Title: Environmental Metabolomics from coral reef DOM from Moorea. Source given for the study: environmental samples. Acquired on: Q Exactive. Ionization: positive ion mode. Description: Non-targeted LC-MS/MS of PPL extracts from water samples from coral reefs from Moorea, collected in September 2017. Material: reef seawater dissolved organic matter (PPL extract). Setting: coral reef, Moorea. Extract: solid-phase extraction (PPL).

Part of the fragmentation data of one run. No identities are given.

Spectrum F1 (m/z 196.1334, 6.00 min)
mz_values <- c(105.0700, 107.0856, 122.0966, 133.0647, 150.0914, 150.1278, 164.1071, 178.1228, 196.1333)
intensity_values <- c(28, 21, 25, 24, 109, 31, 33, 999, 892)

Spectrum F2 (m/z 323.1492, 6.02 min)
mz_values <- c(93.0700, 95.0492, 109.0649, 119.0854, 145.1012, 157.1013, 159.1170, 161.0962, 203.1066, 217.1228, 231.1377, 245.1171, 259.1331, 265.1431, 277.1436, 287.1644, 305.1383, 323.1485)
intensity_values <- c(218, 256, 301, 221, 240, 274, 258, 222, 303, 309, 253, 284, 306, 326, 295, 218, 407, 999)

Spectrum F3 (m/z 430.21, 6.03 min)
mz_values <- c(89.0598, 133.0861, 271.1328, 299.1272, 303.1226, 317.1383, 331.1543, 335.1118, 335.1491, 345.1339, 349.1652, 363.1443, 367.1761, 377.1593, 381.1571, 395.1316, 395.1733, 413.1878)
intensity_values <- c(749, 455, 375, 368, 385, 779, 500, 396, 704, 428, 638, 759, 480, 876, 553, 380, 999, 378)

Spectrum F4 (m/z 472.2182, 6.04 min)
mz_values <- c(109.0648, 271.1324, 299.1280, 313.1433, 331.1540, 341.1391, 345.1331, 359.1490, 373.1645, 377.1612, 387.1429, 391.1785, 405.1549, 419.1689, 423.1697, 437.1832, 447.3488, 455.1967)
intensity_values <- c(467, 443, 437, 409, 459, 417, 442, 621, 462, 603, 441, 735, 657, 781, 533, 999, 426, 423)

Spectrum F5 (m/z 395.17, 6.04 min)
mz_values <- c(133.1011, 157.1013, 211.1129, 215.1074, 229.1223, 243.1013, 243.1379, 253.1227, 257.1173, 271.1330, 285.1483, 299.1273, 313.1431, 317.1386, 331.1543, 359.1490, 377.1603, 395.1696)
intensity_values <- c(347, 307, 309, 318, 425, 322, 349, 331, 415, 497, 360, 481, 440, 557, 507, 428, 711, 999)

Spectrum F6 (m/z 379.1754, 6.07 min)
mz_values <- c(157.1015, 159.0805, 171.1168, 199.1117, 215.1066, 227.1075, 241.1223, 255.1382, 273.1481, 283.1331, 287.1642, 297.1484, 301.1437, 315.1593, 333.1700, 343.1540, 361.1649, 379.1755)
intensity_values <- c(302, 262, 275, 286, 296, 305, 283, 455, 299, 355, 265, 308, 462, 440, 309, 514, 657, 999)

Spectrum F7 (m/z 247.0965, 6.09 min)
mz_values <- c(107.0492, 113.0598, 121.0285, 131.0857, 135.0805, 145.0649, 153.0548, 159.0806, 173.0598, 187.0754, 187.1109, 188.0833, 191.1067, 215.0704, 219.1019, 229.1219, 233.0806, 247.0965)
intensity_values <- c(121, 959, 341, 150, 914, 144, 106, 719, 104, 999, 106, 417, 94, 569, 205, 99, 221, 868)

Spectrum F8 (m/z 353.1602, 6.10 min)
mz_values <- c(107.0854, 119.0855, 173.0960, 187.1118, 201.0918, 215.1069, 229.1222, 243.1378, 247.1329, 257.1176, 275.1278, 289.1436, 317.1382, 317.1754, 321.1379, 335.1489, 335.1858, 353.1583)
intensity_values <- c(360, 369, 379, 423, 323, 501, 492, 397, 324, 434, 506, 566, 415, 369, 370, 560, 319, 999)

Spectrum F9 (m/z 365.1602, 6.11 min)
mz_values <- c(99.0441, 145.1012, 171.1171, 199.1121, 227.1074, 241.1213, 255.1387, 259.1329, 287.1283, 301.1152, 301.1443, 319.1542, 329.1382, 329.1756, 333.1372, 347.1492, 347.1866, 365.1584)
intensity_values <- c(468, 215, 242, 253, 215, 292, 234, 263, 239, 251, 323, 297, 284, 283, 239, 415, 296, 999)

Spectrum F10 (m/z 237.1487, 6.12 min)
mz_values <- c(93.0700, 107.0855, 109.0649, 119.0856, 121.0649, 131.0856, 133.1012, 135.0805, 137.0597, 149.0963, 159.1170, 163.0754, 177.0910, 177.1274, 181.0861, 191.1068, 219.1380, 237.1486)
intensity_values <- c(60, 56, 61, 50, 65, 78, 45, 87, 59, 48, 278, 111, 58, 97, 150, 49, 112, 999)

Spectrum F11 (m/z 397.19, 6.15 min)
mz_values <- c(109.0649, 119.0859, 173.0962, 203.1074, 213.0914, 241.1230, 245.1178, 255.1382, 259.1320, 273.1125, 273.1461, 301.1432, 315.1592, 319.1541, 333.1696, 361.1653, 362.1677, 379.1777)
intensity_values <- c(716, 687, 850, 811, 706, 672, 710, 661, 737, 792, 688, 818, 999, 648, 725, 825, 750, 875)

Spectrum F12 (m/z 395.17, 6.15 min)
mz_values <- c(119.0856, 157.1013, 159.1172, 225.1278, 229.1225, 243.1384, 257.1169, 271.1331, 285.1486, 297.1849, 299.1274, 313.1430, 317.1389, 331.1539, 359.1469, 363.1414, 377.1570, 395.1713)
intensity_values <- c(188, 190, 200, 182, 226, 235, 195, 276, 184, 378, 286, 201, 273, 313, 212, 195, 389, 999)
